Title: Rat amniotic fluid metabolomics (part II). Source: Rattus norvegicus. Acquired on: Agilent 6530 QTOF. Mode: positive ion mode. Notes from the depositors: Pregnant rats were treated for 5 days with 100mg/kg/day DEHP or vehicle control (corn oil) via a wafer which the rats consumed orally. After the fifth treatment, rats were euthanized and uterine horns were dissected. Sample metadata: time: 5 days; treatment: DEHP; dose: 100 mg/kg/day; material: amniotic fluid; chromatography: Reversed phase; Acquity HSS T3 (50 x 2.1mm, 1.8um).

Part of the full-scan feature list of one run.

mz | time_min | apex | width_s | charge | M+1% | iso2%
134.040 | 7.15 | 2.0e3 | 100 | - | - | -
194.118 | 7.19 | 4.2e3 | 111 | - | - | -
143.034 | 7.19 | 2.5e3 | 12 | - | - | -
143.032 | 7.22 | 2.3e3 | 6 | - | - | -
263.126 | 7.23 | 2.6e3 | 5 | - | - | -
215.125 | 7.28 | 5.4e3 | 5 | - | - | -
115.959 | 7.28 | 2.2e3 | 129 | - | - | -
113.964 | 7.28 | 1.7e3 | 53 | - | - | -
184.996 | 7.29 | 2.6e3 | 18 | - | - | -
170.989 | 7.31 | 2.0e3 | 23 | - | - | -
242.176 | 7.31 | 1.7e3 | 5 | - | - | -
85.043 | 7.33 | 2.5e3 | 63 | - | - | -
143.999 | 7.34 | 3.5e3 | 77 | - | - | -
186.996 | 7.35 | 1.6e3 | 18 | - | - | -
329.140 | 7.40 | 8.6e3 | 5 | 1 | 19 | -
431.103 | 7.40 | 1.7e3 | 5 | 1 | 37 | -
426.122 | 7.41 | 4.0e3 | 6 | 1 | 27 | -
203.079 | 7.41 | 3.9e3 | 5 | - | - | -
311.129 | 7.41 | 3.5e3 | 6 | 1 | 30 | -
215.126 | 7.43 | 2.8e3 | 7 | - | - | -
185.001 | 7.43 | 2.4e3 | 10 | - | - | -
123.005 | 7.43 | 1.8e3 | 5 | - | - | -
151.036 | 7.48 | 2.1e3 | 13 | - | - | -
127.987 | 7.53 | 2.4e3 | 6 | - | - | -
361.185 | 7.54 | 2.0e3 | 5 | - | - | -
144.986 | 7.55 | 1.8e3 | 31 | - | - | -
222.960 | 7.56 | 1.7e3 | 28 | - | - | -
151.034 | 7.59 | 1.9e3 | 4 | - | - | -
377.146 | 7.61 | 1.7e3 | 3 | - | - | -
181.084 | 7.62 | 3.0e3 | 7 | - | - | -
184.996 | 7.62 | 2.8e3 | 6 | - | - | -
147.058 | 7.64 | 5.9e3 | 5 | 1 | 10 | -
211.144 | 7.67 | 5.6e3 | 5 | - | - | -
362.242 | 7.67 | 4.7e3 | 8 | - | - | -
116.984 | 7.67 | 2.1e3 | 123 | - | - | -
230.079 | 7.69 | 3.0e3 | 6 | - | - | -
85.043 | 7.70 | 2.4e3 | 18 | - | - | -
129.982 | 7.71 | 4.5e3 | 92 | - | - | -
208.099 | 7.71 | 2.7e3 | 5 | - | - | -
168.983 | 7.74 | 1.8e3 | 10 | - | - | -
227.090 | 7.74 | 3.3e3 | 5 | - | - | -
136.042 | 7.74 | 1.8e3 | 9 | - | - | -
128.986 | 7.75 | 2.8e3 | 87 | - | - | -
115.959 | 7.75 | 2.0e3 | 64 | - | - | -
186.993 | 7.78 | 1.8e3 | 8 | - | - | -
143.996 | 7.79 | 3.7e3 | 4 | - | - | -
184.998 | 7.85 | 2.9e3 | 19 | - | - | -
85.043 | 7.85 | 2.4e3 | 3 | - | - | -
136.042 | 7.87 | 1.7e3 | 6 | - | - | -
211.142 | 7.88 | 2.9e3 | 4 | - | - | -
263.089 | 7.88 | 2.1e3 | 5 | - | - | -
239.091 | 7.89 | 4.1e3 | 5 | 1 | 13 | -
128.106 | 7.89 | 2.5e3 | 6 | - | - | -
143.998 | 7.91 | 4.1e3 | 43 | - | - | -
128.989 | 7.94 | 2.4e3 | 6 | - | - | -
393.210 | 7.94 | 6.4e3 | 4 | 1 | 23 | 5
116.029 | 7.94 | 2.4e3 | 372 | - | - | -
144.985 | 7.94 | 2.0e3 | 26 | - | - | -
168.986 | 7.94 | 1.8e3 | 19 | - | - | -
184.999 | 7.99 | 2.4e3 | 3 | - | - | -
186.996 | 8.05 | 1.7e3 | 31 | - | - | -
149.002 | 8.06 | 2.3e3 | 6 | - | - | -
184.997 | 8.07 | 2.8e3 | 13 | - | - | -
247.131 | 8.10 | 2.3e3 | 5 | - | - | -
211.144 | 8.11 | 4.6e3 | 5 | - | - | -
136.041 | 8.12 | 2.0e3 | 12 | - | - | -
144.987 | 8.14 | 1.8e3 | 11 | - | - | -
275.079 | 8.16 | 3.6e3 | 5 | - | - | -
649.448 | 8.19 | 2.1e3 | 3 | 1 | 41 | -
561.393 | 8.19 | 1.8e3 | 5 | - | - | -
143.033 | 8.20 | 4.8e3 | 8 | - | - | -
225.110 | 8.20 | 4.1e3 | 6 | - | - | -
923.013 | 8.20 | 3.6e3 | 20 | 1 | 17 | -
204.122 | 8.20 | 2.2e3 | 7 | - | - | -
517.373 | 8.20 | 2.1e3 | 3 | - | - | -
551.354 | 8.20 | 2.0e3 | 3 | 1 | 32 | -
605.422 | 8.20 | 1.9e3 | 3 | 1 | 40 | -
595.380 | 8.20 | 1.6e3 | 3 | - | - | -
226.107 | 8.21 | 2.3e3 | 8 | - | - | -
167.102 | 8.21 | 2.0e3 | 3 | - | - | -
693.471 | 8.21 | 1.8e3 | 5 | - | - | -
142.049 | 8.22 | 2.3e3 | 6 | - | - | -
136.045 | 8.25 | 1.7e3 | 4 | - | - | -
144.985 | 8.25 | 1.6e3 | 10 | - | - | -
197.077 | 8.27 | 2.6e3 | 7 | - | - | -
197.113 | 8.29 | 3.3e3 | 6 | - | - | -
202.018 | 8.29 | 2.2e3 | 7 | - | - | -
222.960 | 8.29 | 2.0e3 | 57 | - | - | -
168.986 | 8.30 | 1.6e3 | 11 | - | - | -
129.981 | 8.34 | 4.5e3 | 41 | - | - | -
170.990 | 8.37 | 2.0e3 | 25 | - | - | -
136.043 | 8.39 | 1.8e3 | 5 | - | - | -
176.071 | 8.40 | 2.9e3 | 5 | - | - | -
183.099 | 8.41 | 2.9e3 | 3 | - | - | -
184.994 | 8.41 | 2.8e3 | 11 | - | - | -
143.107 | 8.43 | 2.9e3 | 5 | - | - | -
85.043 | 8.43 | 2.6e3 | 21 | - | - | -
144.985 | 8.43 | 1.9e3 | 10 | - | - | -
186.995 | 8.44 | 1.7e3 | 14 | - | - | -
177.069 | 8.45 | 1.8e3 | 5 | - | - | -
